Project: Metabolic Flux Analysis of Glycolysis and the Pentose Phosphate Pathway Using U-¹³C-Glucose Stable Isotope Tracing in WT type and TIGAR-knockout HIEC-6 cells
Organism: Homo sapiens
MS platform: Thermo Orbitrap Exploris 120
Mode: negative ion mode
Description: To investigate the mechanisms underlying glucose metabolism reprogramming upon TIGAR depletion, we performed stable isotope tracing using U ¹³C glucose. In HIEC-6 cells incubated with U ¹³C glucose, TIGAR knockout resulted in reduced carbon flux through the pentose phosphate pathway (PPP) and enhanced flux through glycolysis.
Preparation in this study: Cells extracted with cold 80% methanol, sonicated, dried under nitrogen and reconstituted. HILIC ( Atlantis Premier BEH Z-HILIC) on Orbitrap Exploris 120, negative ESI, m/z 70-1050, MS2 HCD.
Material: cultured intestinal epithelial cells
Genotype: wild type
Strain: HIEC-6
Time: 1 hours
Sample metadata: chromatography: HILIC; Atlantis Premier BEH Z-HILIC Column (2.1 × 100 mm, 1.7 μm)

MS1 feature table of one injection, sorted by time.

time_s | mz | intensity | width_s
2 | 168.9894 | 1.5e6 | 5
2 | 141.0169 | 1.6e6 | 1
3 | 160.9358 | 1.5e6 | 1
4 | 117.9288 | 1.1e6 | 2
4 | 136.8917 | 1.3e6 | 4
5 | 117.9287 | 1.2e6 | 2
5 | 141.0169 | 1.5e6 | 5
6 | 163.8403 | 4.3e5 | 3
6 | 117.9287 | 1.2e6 | 2
7 | 201.9061 | 2.3e5 | 16
7 | 163.8403 | 4.5e5 | 6
8 | 141.0169 | 1.3e6 | 2
8 | 117.9287 | 1.3e6 | 2
8 | 118.9269 | 3.0e5 | 3
8 | 168.9894 | 1.4e6 | 4
9 | 142.9250 | 2.6e5 | 1
9 | 136.8917 | 1.3e6 | 3
9 | 117.9287 | 1.1e6 | 2
9 | 146.9660 | 9.8e5 | 3
10 | 119.9470 | 5.1e5 | 3
10 | 114.9341 | 5.1e5 | 3
10 | 118.9269 | 3.5e5 | 3
10 | 159.9392 | 5.4e5 | 3
11 | 142.9250 | 3.2e5 | 2
11 | 136.8917 | 1.3e6 | 2
11 | 160.9358 | 1.1e6 | 2
11 | 141.0169 | 1.3e6 | 1
12 | 142.9250 | 3.4e5 | 2
12 | 73.0295 | 3.8e5 | 1
13 | 158.9391 | 1.8e6 | 6
13 | 160.9357 | 1.2e6 | 2
13 | 159.9392 | 5.7e5 | 5
13 | 118.9269 | 2.7e5 | 2
13 | 117.9287 | 1.1e6 | 5
13 | 119.9470 | 5.7e5 | 3
14 | 168.9894 | 1.4e6 | 7
14 | 146.9660 | 1.1e6 | 6
14 | 141.0169 | 1.3e6 | 1
14 | 73.0295 | 3.9e5 | 2
15 | 119.9470 | 5.0e5 | 2
15 | 73.0295 | 3.5e5 | 3
16 | 146.9660 | 1.0e6 | 2
17 | 141.0169 | 1.4e6 | 4
17 | 136.8919 | 1.1e6 | 1
17 | 159.9391 | 5.2e5 | 1
18 | 119.9470 | 5.0e5 | 1
18 | 136.8917 | 1.1e6 | 2
18 | 146.9660 | 9.6e5 | 3
18 | 121.9441 | 1.9e5 | 11
18 | 141.0169 | 1.3e6 | 1
19 | 194.9058 | 1.7e6 | 5
19 | 119.9470 | 5.1e5 | 2
20 | 160.9355 | 1.6e6 | 52
20 | 159.9392 | 7.5e5 | 13
20 | 117.9287 | 1.7e6 | 2
20 | 433.1404 | 5.3e5 | 2
20 | 142.9250 | 4.8e5 | 3
20 | 141.0169 | 1.8e6 | 4
20 | 118.9269 | 4.9e5 | 10
20 | 172.9579 | 3.1e5 | 10
20 | 585.2080 | 2.4e5 | 2
20 | 555.2858 | 2.0e5 | 1
20 | 443.2475 | 1.8e5 | 2
21 | 860.5344 | 1.5e6 | 2
21 | 234.9758 | 1.3e6 | 10
21 | 388.1554 | 1.1e6 | 2
21 | 114.9341 | 8.6e5 | 3
21 | 865.5022 | 6.2e5 | 2
21 | 489.2776 | 5.6e5 | 2
21 | 483.2226 | 4.3e5 | 2
21 | 343.1702 | 3.8e5 | 2
21 | 567.2858 | 3.3e5 | 2
21 | 404.1503 | 3.2e5 | 2
21 | 157.1234 | 2.6e5 | 1
21 | 165.0408 | 2.6e5 | 1
21 | 381.2469 | 2.1e5 | 1
21 | 269.1394 | 2.1e5 | 1
21 | 427.2005 | 2.0e5 | 2
21 | 393.2776 | 1.9e5 | 1
21 | 573.2075 | 1.9e5 | 2
21 | 233.1546 | 1.8e5 | 3
21 | 98.9491 | 1.7e5 | 1
21 | 410.2215 | 1.6e6 | 2
21 | 455.1913 | 7.7e5 | 2
21 | 848.5346 | 6.3e5 | 2
21 | 73.0295 | 4.9e5 | 5
21 | 375.2421 | 3.9e5 | 2
21 | 301.1660 | 3.5e5 | 2
21 | 867.5172 | 3.4e5 | 1
21 | 277.1661 | 3.4e5 | 2
21 | 437.2404 | 3.0e5 | 2
21 | 250.1449 | 2.8e5 | 2
21 | 367.2311 | 2.5e5 | 2
21 | 413.1968 | 2.3e5 | 2
21 | 819.5178 | 2.3e5 | 2
21 | 89.0244 | 2.3e5 | 2
21 | 841.5017 | 2.2e5 | 1
21 | 420.2503 | 1.9e5 | 1
21 | 144.8663 | 5.1e5 | 2
21 | 146.8634 | 4.2e5 | 2
21 | 454.1949 | 2.6e5 | 2
21 | 205.1598 | 2.3e5 | 2
21 | 243.8993 | 2.3e5 | 3
21 | 353.2157 | 2.3e5 | 2
21 | 570.2601 | 1.8e5 | 2
21 | 163.8403 | 1.3e6 | 2
21 | 165.8373 | 1.2e6 | 3
21 | 190.8593 | 5.4e5 | 2
21 | 167.8344 | 3.6e5 | 2
21 | 115.9207 | 1.8e5 | 2
22 | 293.1798 | 9.3e5 | 2
22 | 221.1547 | 4.4e5 | 3
22 | 700.4360 | 4.0e5 | 2
22 | 309.2798 | 3.9e5 | 3
22 | 714.4516 | 2.8e5 | 2
22 | 135.8948 | 9.1e5 | 5
22 | 363.2516 | 7.8e5 | 3
22 | 613.5408 | 7.2e5 | 2
22 | 585.5099 | 6.5e5 | 2
22 | 656.5005 | 6.2e5 | 1
22 | 407.1872 | 5.0e5 | 2
22 | 132.9002 | 3.7e5 | 8
22 | 421.2029 | 3.5e5 | 2
22 | 410.1618 | 3.4e5 | 3
22 | 425.1096 | 3.4e5 | 3
22 | 701.4393 | 3.3e5 | 2
22 | 892.6063 | 2.3e5 | 1
22 | 305.2486 | 1.0e6 | 2
22 | 211.1340 | 6.0e5 | 3
22 | 191.9838 | 3.3e5 | 4
22 | 298.1295 | 3.1e5 | 6
22 | 697.4679 | 2.4e5 | 1
22 | 210.1580 | 2.1e5 | 3
22 | 295.2642 | 2.0e5 | 2
23 | 309.1743 | 6.7e5 | 3
23 | 868.6053 | 6.2e5 | 3
23 | 669.4367 | 6.0e5 | 2
23 | 842.5906 | 6.0e5 | 4
23 | 197.1547 | 5.0e5 | 2
23 | 411.0938 | 4.2e5 | 3
23 | 395.2438 | 4.1e5 | 2
23 | 804.5761 | 4.1e5 | 4
23 | 183.0117 | 3.9e5 | 2
23 | 307.2643 | 3.0e5 | 3
23 | 460.2240 | 1.7e5 | 2
23 | 267.2329 | 1.8e6 | 3
23 | 844.6072 | 1.3e6 | 3
23 | 866.5913 | 1.2e6 | 3
23 | 817.5795 | 9.7e5 | 4
23 | 533.4550 | 7.4e5 | 2
23 | 561.4864 | 6.8e5 | 2
23 | 341.2696 | 6.7e5 | 3
23 | 393.1717 | 6.6e5 | 2
23 | 864.5756 | 5.5e5 | 4
23 | 353.2098 | 4.8e5 | 3
23 | 841.5786 | 4.5e5 | 3
23 | 432.1927 | 4.4e5 | 3
23 | 422.3276 | 4.3e5 | 2
23 | 137.8919 | 3.5e5 | 6
23 | 353.2003 | 3.5e5 | 3
23 | 450.3588 | 3.2e5 | 3
23 | 559.4707 | 3.1e5 | 2
23 | 419.2390 | 3.1e5 | 4
23 | 794.5335 | 3.0e5 | 3
23 | 489.2126 | 2.4e5 | 3
23 | 249.1496 | 1.4e6 | 2
23 | 201.0710 | 1.2e6 | 4
23 | 770.5344 | 1.2e6 | 3
23 | 184.9843 | 1.0e6 | 2
23 | 370.2785 | 8.7e5 | 2
23 | 788.5446 | 5.2e5 | 3
23 | 239.2017 | 4.6e5 | 2
23 | 431.1947 | 4.2e5 | 3
23 | 768.5181 | 4.2e5 | 4
23 | 607.1317 | 3.4e5 | 3
23 | 461.2937 | 3.2e5 | 5
23 | 831.5948 | 3.0e5 | 2
23 | 358.1530 | 2.7e5 | 3
23 | 796.5497 | 2.5e5 | 3
23 | 323.2204 | 1.9e5 | 3
23 | 129.0558 | 1.8e5 | 4
23 | 299.2016 | 1.1e6 | 3
23 | 277.2173 | 5.8e5 | 3
23 | 356.2627 | 3.4e5 | 3
23 | 838.5595 | 3.2e5 | 4
23 | 788.5236 | 2.7e5 | 2
24 | 840.5755 | 1.1e6 | 3
24 | 342.2471 | 1.0e6 | 3
24 | 722.5336 | 8.0e5 | 3
24 | 814.5598 | 4.6e5 | 4
24 | 165.0408 | 3.5e5 | 2
24 | 846.6160 | 3.4e5 | 2
24 | 746.5128 | 3.4e5 | 2
24 | 355.1581 | 2.4e5 | 3
24 | 89.0244 | 2.1e5 | 9
24 | 323.1687 | 5.5e5 | 3
24 | 396.1460 | 5.0e5 | 3
24 | 251.2017 | 4.9e5 | 2
24 | 249.1861 | 4.7e5 | 1
24 | 277.1445 | 4.3e5 | 2
24 | 193.0870 | 3.5e5 | 3
24 | 445.1867 | 3.1e5 | 4
24 | 746.5334 | 3.0e5 | 2
24 | 382.1305 | 2.9e5 | 3
24 | 764.5440 | 2.4e5 | 3
24 | 357.1496 | 6.5e5 | 3
24 | 690.4503 | 5.5e5 | 3
24 | 762.5288 | 3.6e5 | 3
24 | 319.2279 | 3.6e5 | 3
24 | 321.2200 | 3.2e5 | 3
24 | 313.1916 | 2.1e5 | 2
24 | 247.1704 | 1.9e5 | 2
24 | 309.2047 | 7.8e5 | 2
24 | 225.1860 | 6.0e5 | 2
24 | 149.0608 | 5.3e5 | 4
24 | 328.2314 | 5.3e5 | 2
24 | 354.2472 | 4.1e5 | 3
24 | 379.1558 | 3.8e5 | 2
24 | 720.5181 | 3.5e5 | 3
24 | 766.5387 | 2.7e5 | 3
24 | 830.5916 | 2.1e5 | 1
25 | 666.4504 | 1.5e6 | 4
25 | 299.2592 | 1.2e6 | 3
25 | 283.1105 | 6.6e5 | 2
25 | 309.1531 | 6.1e5 | 2
25 | 295.2280 | 5.8e5 | 3
25 | 748.5493 | 3.0e5 | 2
25 | 349.1444 | 2.3e5 | 3
25 | 805.5788 | 2.1e5 | 1
25 | 223.1703 | 1.7e5 | 2
25 | 213.1860 | 1.8e6 | 2
25 | 195.1390 | 1.4e6 | 2
25 | 239.1289 | 9.4e5 | 2
25 | 295.1373 | 5.0e5 | 2
25 | 283.1373 | 4.9e5 | 2
25 | 664.4348 | 4.5e5 | 2
25 | 223.1340 | 2.6e5 | 2
25 | 293.2122 | 2.3e5 | 4
25 | 269.2122 | 1.6e6 | 3
25 | 151.0401 | 4.3e5 | 1
25 | 144.0455 | 3.1e5 | 1
25 | 281.1734 | 2.8e5 | 2
25 | 156.9446 | 1.9e5 | 15
26 | 235.1704 | 5.3e5 | 3
26 | 207.1390 | 5.2e5 | 2
26 | 197.0205 | 4.0e5 | 1
26 | 708.4454 | 3.0e5 | 5
26 | 161.9356 | 2.7e5 | 9
26 | 255.1966 | 2.4e5 | 2
26 | 191.1805 | 2.2e5 | 1
26 | 144.8664 | 2.1e5 | 7
26 | 225.1496 | 2.1e5 | 6
26 | 138.0197 | 1.7e6 | 1
26 | 121.0295 | 1.6e6 | 1
26 | 272.2312 | 2.7e5 | 3
26 | 734.4610 | 2.2e5 | 3
26 | 277.1808 | 2.5e5 | 2
26 | 248.9733 | 1.8e5 | 3
26 | 285.1343 | 1.7e5 | 2
26 | 233.1547 | 3.3e5 | 3
26 | 225.0720 | 2.0e5 | 1
26 | 341.1791 | 1.8e5 | 2
26 | 151.0765 | 1.8e5 | 2
27 | 185.1547 | 1.4e6 | 2
27 | 271.2279 | 1.4e6 | 3
27 | 759.5657 | 4.5e5 | 5
27 | 369.0564 | 5.0e5 | 2
27 | 311.2228 | 2.5e5 | 4
27 | 120.0316 | 2.3e5 | 47
27 | 372.1847 | 2.2e5 | 3
27 | 241.1810 | 1.8e5 | 3
27 | 277.1446 | 4.6e5 | 2
27 | 733.5502 | 2.1e5 | 6
27 | 141.0169 | 1.2e6 | 3
27 | 84.9906 | 6.5e5 | 1
27 | 630.3413 | 6.4e5 | 5
27 | 761.5819 | 4.7e5 | 4
27 | 760.5690 | 2.2e5 | 4
27 | 230.9968 | 2.2e5 | 1
28 | 273.1272 | 5.3e5 | 4
28 | 251.1653 | 6.4e5 | 2
28 | 353.0489 | 2.5e5 | 2
28 | 87.0034 | 2.1e5 | 1
28 | 182.0095 | 1.9e5 | 1
28 | 241.0731 | 4.2e5 | 2
28 | 608.3569 | 2.5e5 | 5
28 | 201.0227 | 1.8e5 | 1
28 | 227.1653 | 1.8e5 | 4
29 | 236.0962 | 3.9e5 | 2
29 | 313.2385 | 2.1e5 | 6
29 | 93.0094 | 1.7e5 | 1
29 | 194.9059 | 1.1e6 | 4
29 | 236.1054 | 9.9e5 | 2
29 | 221.1547 | 5.5e5 | 3
29 | 295.1339 | 3.6e5 | 2
29 | 582.3415 | 2.0e5 | 7
29 | 556.3047 | 1.9e5 | 6
29 | 114.9341 | 5.2e5 | 10
29 | 472.2188 | 3.2e5 | 4
29 | 393.1009 | 2.2e5 | 2
30 | 315.2541 | 2.1e5 | 4
30 | 239.1263 | 5.2e5 | 2
30 | 98.9491 | 4.4e5 | 1
30 | 99.0088 | 3.9e5 | 3
30 | 309.1704 | 2.8e5 | 4
30 | 554.2892 | 1.0e6 | 5
30 | 506.2888 | 7.8e5 | 5
30 | 141.0170 | 1.4e6 | 5
30 | 414.2133 | 1.4e6 | 3
30 | 610.2763 | 3.2e5 | 5
31 | 213.1496 | 4.7e5 | 2
31 | 269.1395 | 7.8e5 | 2
31 | 583.3598 | 3.8e5 | 4
31 | 628.1984 | 3.2e5 | 5
31 | 608.3935 | 1.7e5 | 5
31 | 885.5499 | 6.2e5 | 4
31 | 883.5342 | 5.3e5 | 4
31 | 72.9931 | 2.0e5 | 2
31 | 504.2734 | 2.0e5 | 4
31 | 557.2890 | 1.8e5 | 4
32 | 509.2883 | 3.7e5 | 3
32 | 225.1496 | 3.0e5 | 4
32 | 143.1078 | 1.7e6 | 2
32 | 526.2576 | 1.4e6 | 4
32 | 270.2075 | 4.5e5 | 2
32 | 273.1344 | 3.1e5 | 2
32 | 285.2072 | 2.6e5 | 3
32 | 163.0612 | 2.1e5 | 2
32 | 556.3174 | 2.1e5 | 3
32 | 289.1657 | 1.9e5 | 2
32 | 297.1343 | 1.5e6 | 2
32 | 626.3463 | 1.1e6 | 4
32 | 555.2728 | 1.0e6 | 4
32 | 628.3623 | 8.8e5 | 4
32 | 604.3626 | 6.8e5 | 4
32 | 506.3251 | 6.5e5 | 3
32 | 480.2732 | 6.4e5 | 4
32 | 135.8948 | 4.4e5 | 5
32 | 478.2576 | 3.7e5 | 4
32 | 664.3812 | 2.9e5 | 4
32 | 300.0878 | 2.6e5 | 1
32 | 612.2609 | 2.4e5 | 3
32 | 531.2723 | 2.3e5 | 3
32 | 538.3513 | 2.1e5 | 4
32 | 606.3782 | 1.8e5 | 2
32 | 333.1110 | 1.7e5 | 2
32 | 129.0557 | 1.7e5 | 4
33 | 602.3464 | 1.5e6 | 3
33 | 329.2334 | 8.8e5 | 2
33 | 568.3621 | 8.4e5 | 3
33 | 508.3409 | 6.9e5 | 4
33 | 201.1132 | 5.0e5 | 1
33 | 215.1653 | 4.3e5 | 1
33 | 565.3623 | 3.7e5 | 4
33 | 125.0972 | 3.4e5 | 1
33 | 563.3466 | 3.4e5 | 3
33 | 557.3202 | 3.1e5 | 2
33 | 199.1340 | 3.1e5 | 2
33 | 884.5377 | 3.0e5 | 4
33 | 558.3336 | 2.8e5 | 4
33 | 529.2580 | 2.7e5 | 2
33 | 640.2925 | 2.1e5 | 4
33 | 241.1445 | 2.0e5 | 5
33 | 552.3308 | 1.5e6 | 2
33 | 578.3463 | 7.2e5 | 2
33 | 223.1105 | 6.9e5 | 1
33 | 537.3310 | 5.4e5 | 2
33 | 540.3306 | 5.4e5 | 2
33 | 464.3147 | 5.1e5 | 2
33 | 256.1918 | 4.3e5 | 2
33 | 566.3462 | 4.2e5 | 3
33 | 636.3494 | 4.1e5 | 3
33 | 335.1476 | 4.0e5 | 1
33 | 600.3308 | 4.0e5 | 2
33 | 530.3013 | 3.7e5 | 2
33 | 540.3669 | 2.6e5 | 2
33 | 353.0697 | 2.3e5 | 2
33 | 662.3651 | 2.3e5 | 4
33 | 237.1496 | 1.8e5 | 2
33 | 209.0948 | 1.4e6 | 1
33 | 401.0878 | 1.2e6 | 1
33 | 526.2942 | 1.0e6 | 2
33 | 498.2627 | 9.5e5 | 2
33 | 436.2833 | 6.9e5 | 2
33 | 365.1176 | 5.5e5 | 1
33 | 194.9058 | 4.8e5 | 1
33 | 526.3145 | 4.4e5 | 2
33 | 177.0921 | 4.3e5 | 1
33 | 349.1059 | 4.2e5 | 1
33 | 462.2991 | 4.1e5 | 2
33 | 287.2228 | 4.0e5 | 2
33 | 514.3245 | 4.0e5 | 2
33 | 149.0608 | 3.9e5 | 1
33 | 185.1183 | 3.4e5 | 1
33 | 94.0298 | 3.1e5 | 1
33 | 287.1401 | 2.9e5 | 1
33 | 435.2517 | 2.7e5 | 2
33 | 502.2946 | 2.7e5 | 2
33 | 249.0322 | 2.6e5 | 1
33 | 487.3056 | 2.3e5 | 1
